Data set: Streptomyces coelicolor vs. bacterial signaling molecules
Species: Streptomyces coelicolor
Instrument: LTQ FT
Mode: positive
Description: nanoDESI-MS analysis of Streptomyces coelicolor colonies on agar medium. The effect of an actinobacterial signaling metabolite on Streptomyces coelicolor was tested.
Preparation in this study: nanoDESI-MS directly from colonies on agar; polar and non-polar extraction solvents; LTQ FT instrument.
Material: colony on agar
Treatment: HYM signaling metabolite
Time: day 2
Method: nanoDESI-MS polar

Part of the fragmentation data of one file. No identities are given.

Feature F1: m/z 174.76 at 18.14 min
[59.83, 42] [69.85, 2] [111.98, 3] [113.89, 4] [115.92, 32] [128.95, 5] [129.95, 22] [155.99, 3] [157.02, 100] [157.93, 61]

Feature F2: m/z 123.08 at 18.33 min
[54.80, 3] [56.88, 4] [66.91, 9] [69.85, 17] [73.86, 12] [74.87, 2] [76.08, 3] [78.76, 10] [79.97, 11] [80.88, 40] [81.91, 32] [83.02, 6] [90.99, 8] [93.10, 4] [93.96, 2] [94.84, 89] [96.12, 5] [97.02, 3] [99.21, 7] [99.87, 20] [100.78, 11] [101.91, 5] [103.83, 29] [104.87, 49] [105.90, 13] [106.96, 6] [108.44, 6] [110.56, 10] [111.63, 9] [113.32, 100] [113.98, 35] [114.65, 5] [116.05, 3] [117.27, 3]

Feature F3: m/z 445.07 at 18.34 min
[229.13, 7] [244.17, 9] [247.19, 8] [264.07, 25] [265.01, 19] [278.97, 13] [310.15, 10] [313.03, 11] [314.02, 11] [324.16, 11] [325.06, 9] [328.16, 8] [329.08, 15] [330.15, 14] [338.87, 24] [348.21, 15] [354.09, 45] [354.95, 12] [383.14, 6] [384.03, 14] [385.05, 17] [386.71, 10] [398.82, 70] [400.16, 13] [401.11, 14] [409.19, 10] [410.14, 6] [413.56, 7] [422.56, 6] [426.15, 79] [427.14, 100] [428.19, 32] [429.00, 17] [434.69, 12] [435.46, 31] [436.15, 10]

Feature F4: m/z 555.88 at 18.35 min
[279.13, 11] [326.20, 100] [327.22, 27] [328.11, 10] [375.05, 22] [408.15, 29] [409.10, 11] [423.07, 14] [424.17, 12] [425.24, 10] [435.11, 11] [439.15, 26] [440.17, 14] [441.27, 19] [455.22, 13] [459.26, 95] [460.35, 11] [464.84, 14] [494.05, 10] [495.06, 14] [496.04, 9] [497.22, 11] [498.17, 23] [510.25, 16] [511.12, 25] [512.15, 13] [518.22, 12] [519.16, 12] [520.24, 11] [524.02, 11] [536.26, 82] [537.23, 91] [538.25, 71] [539.26, 14] [545.20, 18] [546.08, 27]

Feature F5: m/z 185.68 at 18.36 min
[69.92, 5] [73.93, 9] [81.92, 4] [85.81, 5] [104.88, 45] [111.88, 12] [112.90, 11] [113.85, 9] [114.98, 3] [121.87, 6] [125.00, 4] [126.02, 5] [127.05, 4] [128.13, 3] [130.00, 31] [136.99, 3] [137.91, 10] [138.94, 19] [139.92, 16] [141.02, 7] [141.93, 5] [143.95, 11] [149.14, 5] [154.88, 53] [155.86, 5] [157.02, 45] [158.04, 13] [162.26, 4] [165.94, 3] [166.93, 100] [167.93, 92] [168.97, 87] [170.11, 3] [173.15, 8] [175.67, 39] [176.64, 5]

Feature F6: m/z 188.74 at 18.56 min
[59.81, 4] [86.02, 3] [123.92, 21] [125.97, 2] [128.94, 8] [129.94, 10] [141.95, 9] [142.99, 7] [144.00, 15] [145.03, 6] [145.95, 100] [146.86, 40] [148.43, 2] [157.95, 4] [164.98, 2] [167.41, 4] [170.01, 24] [170.99, 40] [171.96, 7] [176.18, 2] [178.53, 3] [179.08, 4] [179.73, 3]

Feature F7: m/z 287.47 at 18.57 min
[115.90, 11] [154.01, 3] [154.91, 8] [156.08, 4] [156.97, 8] [157.95, 3] [174.05, 5] [175.05, 4] [189.23, 4] [197.00, 7] [200.05, 6] [208.01, 13] [209.22, 5] [211.15, 4] [215.10, 3] [218.88, 9] [222.94, 6] [226.05, 20] [227.08, 35] [228.08, 5] [229.13, 6] [240.00, 10] [240.94, 100] [241.98, 9] [243.00, 6] [244.00, 6] [250.04, 4] [251.04, 12] [252.07, 10] [258.13, 3] [268.04, 62] [269.12, 100] [270.17, 23] [271.22, 10] [277.23, 8] [277.93, 20]

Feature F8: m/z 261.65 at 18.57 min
[80.71, 21] [85.91, 14] [106.80, 6] [128.00, 4] [128.94, 17] [129.97, 9] [131.94, 66] [135.90, 95] [136.94, 5] [146.94, 20] [147.97, 27] [155.07, 10] [170.99, 8] [192.02, 6] [193.07, 6] [198.06, 6] [198.97, 5] [201.03, 34] [202.14, 18] [203.10, 5] [205.00, 6] [215.14, 20] [216.00, 12] [216.96, 18] [217.95, 5] [225.00, 52] [226.04, 4] [231.19, 5] [233.03, 97] [234.00, 14] [240.23, 5] [243.01, 100] [244.01, 74] [245.15, 16] [246.05, 5] [251.97, 26]

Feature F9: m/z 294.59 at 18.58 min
[118.97, 3] [129.02, 5] [130.04, 3] [161.07, 3] [172.12, 4] [181.10, 3] [190.02, 3] [193.12, 3] [194.02, 3] [195.08, 8] [203.40, 9] [204.16, 5] [205.13, 4] [213.12, 4] [225.86, 4] [229.09, 3] [231.23, 4] [234.07, 8] [234.95, 6] [247.07, 48] [248.18, 23] [249.14, 13] [250.15, 10] [251.17, 3] [252.10, 5] [263.45, 5] [264.03, 5] [265.16, 8] [266.05, 8] [267.12, 8] [275.06, 100] [276.09, 82] [277.12, 26] [278.30, 3] [284.54, 23] [285.57, 6]

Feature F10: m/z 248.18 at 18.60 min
[95.00, 5] [109.13, 3] [109.95, 8] [111.77, 2] [122.96, 4] [130.00, 51] [130.98, 19] [131.96, 5] [142.05, 4] [144.11, 8] [152.04, 3] [152.97, 2] [156.13, 2] [176.41, 3] [179.99, 4] [194.01, 4] [200.96, 100] [202.20, 30] [203.06, 10] [219.13, 65] [220.15, 13] [220.95, 3] [229.24, 16] [230.03, 17] [231.30, 7]

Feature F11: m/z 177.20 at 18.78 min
[59.84, 5] [60.90, 3] [115.89, 4] [116.96, 5] [129.97, 9] [130.93, 6] [133.00, 3] [148.92, 12] [157.97, 34] [158.93, 100] [159.88, 9]

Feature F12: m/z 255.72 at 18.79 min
[87.88, 3] [102.06, 2] [122.87, 25] [158.01, 3] [165.01, 4] [194.00, 18] [195.03, 99] [196.00, 100] [197.03, 8] [209.02, 4] [210.09, 3] [213.04, 6] [214.08, 2] [221.01, 6] [227.10, 3] [237.07, 15] [238.04, 100] [239.03, 13] [245.86, 4] [246.60, 3]

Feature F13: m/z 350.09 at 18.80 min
[137.00, 6] [186.93, 8] [203.06, 38] [203.94, 22] [204.93, 48] [210.03, 11] [220.04, 9] [230.00, 33] [230.99, 7] [234.16, 7] [246.17, 5] [252.11, 9] [253.11, 9] [259.02, 6] [259.95, 12] [275.15, 5] [286.14, 5] [288.17, 15] [289.05, 14] [289.98, 41] [291.11, 7] [303.16, 6] [304.10, 16] [305.13, 7] [306.05, 22] [307.09, 15] [308.02, 5] [314.12, 9] [321.16, 14] [322.20, 6] [331.07, 59] [332.09, 100] [333.12, 18] [334.00, 4] [334.68, 4] [340.63, 7]

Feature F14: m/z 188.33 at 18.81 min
[59.83, 5] [69.86, 3] [83.90, 3] [85.98, 6] [115.90, 11] [123.91, 30] [124.95, 2] [126.01, 4] [126.99, 2] [127.87, 3] [128.93, 14] [129.97, 11] [141.99, 12] [142.96, 11] [144.01, 23] [144.94, 7] [145.92, 100] [146.93, 29] [148.30, 3] [157.85, 7] [159.09, 2] [160.04, 3] [161.01, 2] [164.76, 5] [166.12, 2] [167.19, 5] [168.99, 13] [169.99, 37] [170.96, 60] [171.98, 9] [175.14, 3] [176.21, 3] [178.05, 4] [179.02, 7] [179.76, 6]

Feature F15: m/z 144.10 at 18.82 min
[59.81, 19] [66.86, 12] [83.85, 86] [84.90, 67] [88.05, 3] [102.04, 100] [112.09, 14] [116.02, 15] [116.94, 77] [118.04, 10] [123.88, 8] [124.93, 11] [126.07, 24] [126.84, 10] [130.05, 3]

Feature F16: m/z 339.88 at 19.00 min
[110.98, 3] [123.00, 3] [125.10, 3] [127.96, 4] [134.98, 3] [142.02, 3] [148.99, 4] [156.01, 4] [163.06, 3] [167.10, 3] [170.02, 5] [177.08, 3] [184.07, 4] [198.17, 6] [209.95, 5] [212.11, 5] [213.23, 3] [226.15, 6] [227.06, 5] [240.15, 7] [241.15, 5] [254.20, 5] [255.19, 4] [268.30, 4] [269.19, 4] [282.27, 4] [283.25, 3] [293.11, 4] [295.24, 5] [303.26, 41] [304.31, 50] [305.29, 9] [321.18, 81] [322.29, 100] [323.27, 17] [329.91, 4]

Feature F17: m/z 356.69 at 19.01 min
[129.04, 28] [130.02, 35] [131.02, 9] [147.08, 60] [148.04, 17] [156.06, 14] [176.01, 85] [209.09, 21] [226.07, 12] [227.15, 12] [236.01, 9] [239.12, 15] [241.16, 15] [243.20, 12] [265.70, 12] [267.21, 9] [284.98, 16] [286.10, 17] [288.04, 12] [296.15, 15] [297.12, 11] [298.33, 11] [310.12, 19] [311.09, 24] [312.12, 42] [313.08, 15] [326.20, 22] [326.95, 10] [329.00, 13] [337.20, 11] [338.08, 100] [339.18, 84] [340.40, 23] [347.17, 14] [347.94, 22] [352.46, 11]

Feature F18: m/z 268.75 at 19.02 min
[135.93, 100] [202.94, 3] [203.98, 13] [209.05, 3] [221.94, 2] [223.96, 2] [250.04, 20] [251.16, 3] [258.77, 3]

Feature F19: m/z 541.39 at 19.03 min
[203.10, 9] [341.20, 8] [360.26, 52] [361.11, 30] [371.95, 8] [378.17, 10] [394.13, 14] [409.19, 10] [410.12, 9] [412.12, 8] [413.27, 12] [421.19, 13] [425.24, 22] [426.19, 15] [427.24, 15] [428.17, 11] [435.02, 8] [440.28, 7] [441.29, 22] [443.21, 8] [451.31, 10] [474.61, 7] [480.11, 13] [480.99, 10] [494.98, 12] [496.22, 22] [497.21, 20] [498.13, 10] [505.06, 10] [510.11, 12] [511.20, 8] [522.23, 75] [523.21, 100] [524.23, 32] [530.77, 14] [531.55, 26]

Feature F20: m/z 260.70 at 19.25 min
[80.86, 3] [83.90, 6] [85.94, 2] [102.02, 3] [119.09, 3] [119.91, 3] [128.97, 15] [132.02, 7] [136.06, 20] [140.04, 2] [147.06, 9] [147.97, 5] [153.99, 3] [155.08, 3] [169.94, 3] [171.07, 8] [185.04, 3] [192.10, 3] [197.12, 2] [200.05, 14] [201.02, 100] [202.05, 8] [214.03, 7] [214.98, 6] [215.98, 6] [217.12, 5] [223.97, 3] [225.01, 6] [232.09, 3] [233.01, 24] [242.05, 35] [243.00, 50] [244.01, 8] [250.59, 8] [251.11, 13] [251.68, 9]

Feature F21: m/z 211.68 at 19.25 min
[69.83, 24] [70.95, 2] [85.88, 37] [109.92, 10] [110.98, 7] [121.91, 2] [127.04, 2] [137.98, 5] [141.03, 2] [151.10, 5] [151.97, 3] [155.09, 9] [164.99, 4] [165.97, 27] [167.03, 5] [168.03, 3] [168.97, 3] [169.96, 5] [183.06, 100] [184.01, 23] [187.49, 2] [193.05, 38] [194.04, 45] [195.06, 13] [199.86, 2] [201.89, 6] [202.53, 2]

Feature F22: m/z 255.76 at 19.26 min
[122.93, 21] [164.97, 3] [194.04, 16] [195.07, 100] [196.01, 89] [197.02, 6] [209.00, 2] [210.08, 3] [213.16, 6] [221.08, 4] [227.09, 2] [237.10, 17] [238.09, 88] [239.04, 8] [245.84, 3] [246.56, 3]

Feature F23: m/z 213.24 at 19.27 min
[115.00, 3] [166.08, 7] [168.20, 7] [195.03, 21] [196.04, 100] [197.29, 13]

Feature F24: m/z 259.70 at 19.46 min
[83.96, 5] [117.88, 3] [119.91, 8] [128.91, 15] [130.06, 7] [140.04, 5] [143.94, 31] [145.06, 3] [147.03, 5] [168.05, 4] [169.04, 7] [175.08, 8] [184.83, 5] [188.82, 3] [190.92, 4] [194.96, 5] [196.04, 4] [199.13, 5] [199.94, 17] [201.09, 8] [213.05, 45] [214.15, 8] [214.99, 11] [223.05, 18] [224.08, 4] [229.37, 4] [231.01, 12] [235.86, 3] [241.05, 100] [242.02, 58] [242.97, 20] [243.90, 8] [244.99, 4] [249.41, 4] [250.31, 29] [251.13, 7]

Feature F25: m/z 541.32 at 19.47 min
[203.03, 11] [341.00, 4] [360.24, 100] [361.08, 11] [373.07, 4] [378.15, 5] [379.15, 4] [393.09, 5] [394.14, 8] [409.17, 5] [410.11, 9] [412.20, 6] [421.23, 6] [423.07, 6] [424.18, 4] [425.17, 12] [426.13, 6] [427.27, 8] [440.27, 4] [441.24, 6] [449.90, 4] [479.85, 5] [480.81, 5] [494.92, 5] [496.29, 8] [497.31, 7] [498.39, 5] [504.09, 4] [505.30, 6] [510.20, 5] [522.20, 37] [523.18, 53] [524.11, 20] [525.18, 6] [531.16, 13] [532.03, 5]

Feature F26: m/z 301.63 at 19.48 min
[116.01, 6] [130.03, 6] [132.02, 6] [170.88, 7] [182.10, 6] [186.05, 29] [189.24, 6] [197.06, 9] [200.03, 8] [203.09, 6] [203.98, 11] [205.12, 8] [210.98, 8] [212.12, 7] [213.21, 5] [222.07, 6] [240.09, 6] [241.02, 11] [242.10, 6] [243.01, 6] [245.05, 49] [254.13, 6] [255.07, 18] [256.13, 31] [257.01, 7] [258.14, 7] [265.03, 6] [266.16, 11] [270.93, 20] [273.17, 8] [282.18, 12] [283.06, 83] [284.04, 100] [285.06, 20] [291.45, 12] [292.27, 8]

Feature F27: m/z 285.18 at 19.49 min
[97.90, 8] [116.04, 7] [126.09, 7] [128.11, 4] [129.13, 3] [129.99, 5] [141.33, 4] [142.93, 5] [144.04, 55] [156.29, 3] [157.25, 3] [158.96, 5] [168.02, 4] [170.09, 8] [172.11, 4] [208.90, 5] [210.15, 6] [211.04, 3] [212.12, 6] [215.10, 13] [220.08, 5] [222.06, 7] [224.12, 14] [237.94, 46] [239.03, 15] [240.13, 43] [241.06, 10] [242.20, 20] [256.18, 46] [257.43, 5] [259.15, 4] [265.97, 100] [267.09, 21] [267.92, 3] [276.23, 3] [278.17, 8]

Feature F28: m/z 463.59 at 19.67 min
[235.14, 12] [300.21, 5] [301.09, 7] [315.24, 8] [316.13, 12] [333.04, 13] [334.05, 7] [337.16, 6] [343.14, 10] [347.16, 26] [348.15, 43] [349.23, 5] [350.27, 7] [365.15, 58] [366.16, 19] [373.13, 5] [391.24, 7] [401.14, 11] [402.02, 11] [403.05, 26] [404.30, 6] [405.20, 9] [417.32, 9] [418.19, 13] [419.29, 18] [420.25, 11] [427.32, 6] [433.32, 5] [434.25, 6] [440.85, 12] [444.28, 68] [445.22, 100] [446.19, 27] [448.18, 5] [453.52, 32] [454.44, 11]

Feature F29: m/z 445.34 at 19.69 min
[229.10, 13] [244.20, 12] [264.07, 11] [265.08, 21] [298.12, 7] [299.11, 9] [310.16, 9] [312.24, 7] [313.08, 10] [314.08, 10] [324.22, 11] [325.17, 16] [328.11, 13] [329.09, 16] [330.12, 18] [331.18, 8] [338.56, 14] [348.26, 16] [354.02, 20] [354.78, 14] [355.29, 12] [366.70, 7] [384.18, 14] [385.13, 17] [398.21, 9] [398.88, 60] [400.12, 15] [401.24, 14] [409.14, 10] [426.16, 66] [427.20, 100] [428.23, 44] [429.15, 18] [435.08, 26] [435.83, 14] [436.45, 12]

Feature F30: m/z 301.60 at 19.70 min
[115.91, 8] [130.05, 13] [131.91, 7] [142.97, 6] [158.01, 6] [166.03, 6] [170.90, 12] [182.05, 8] [184.86, 6] [185.96, 22] [186.99, 8] [197.02, 11] [203.89, 7] [210.81, 12] [212.20, 7] [240.05, 8] [241.00, 17] [242.93, 7] [245.06, 58] [245.97, 8] [254.15, 7] [255.14, 12] [256.02, 33] [257.09, 7] [258.09, 9] [265.91, 8] [270.94, 8] [272.08, 11] [273.05, 16] [281.99, 16] [283.09, 80] [284.02, 100] [285.07, 18] [291.59, 14] [292.17, 9] [292.83, 8]

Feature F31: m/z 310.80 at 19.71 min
[129.10, 3] [137.07, 3] [149.11, 5] [156.15, 4] [165.99, 3] [182.06, 3] [191.19, 3] [193.12, 3] [195.09, 5] [198.04, 3] [211.07, 4] [219.44, 4] [226.13, 6] [240.15, 5] [242.06, 5] [251.23, 3] [253.07, 3] [260.20, 5] [264.06, 9] [265.08, 5] [266.12, 6] [267.08, 4] [268.09, 6] [274.02, 7] [275.15, 40] [278.13, 7] [280.10, 4] [282.06, 8] [283.02, 4] [287.16, 4] [288.01, 6] [292.05, 100] [293.17, 97] [294.20, 3] [300.91, 28] [301.90, 4]

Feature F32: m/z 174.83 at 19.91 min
[59.86, 37] [111.91, 3] [113.98, 4] [115.93, 29] [128.94, 5] [129.91, 23] [155.89, 3] [156.96, 100] [157.99, 57]

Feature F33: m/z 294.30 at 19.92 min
[117.98, 3] [129.05, 2] [140.03, 5] [147.00, 2] [155.90, 3] [176.20, 3] [202.99, 7] [203.76, 5] [205.04, 4] [206.05, 2] [207.12, 3] [225.94, 4] [231.13, 3] [232.89, 5] [234.01, 4] [235.23, 3] [244.66, 2] [247.01, 53] [248.04, 10] [249.06, 8] [250.23, 5] [251.10, 4] [260.93, 3] [263.10, 6] [265.08, 6] [267.16, 2] [269.88, 2] [271.12, 3] [275.08, 100] [276.09, 44] [277.09, 10] [284.34, 20] [285.16, 4]

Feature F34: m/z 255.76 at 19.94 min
[87.91, 4] [101.97, 3] [116.00, 2] [122.93, 35] [157.89, 3] [165.12, 3] [184.07, 2] [194.09, 14] [195.04, 99] [196.03, 90] [197.08, 10] [209.05, 3] [210.01, 3] [211.16, 3] [213.06, 9] [221.19, 5] [226.98, 3] [237.12, 21] [238.07, 100] [239.08, 21] [246.04, 6] [246.82, 4]
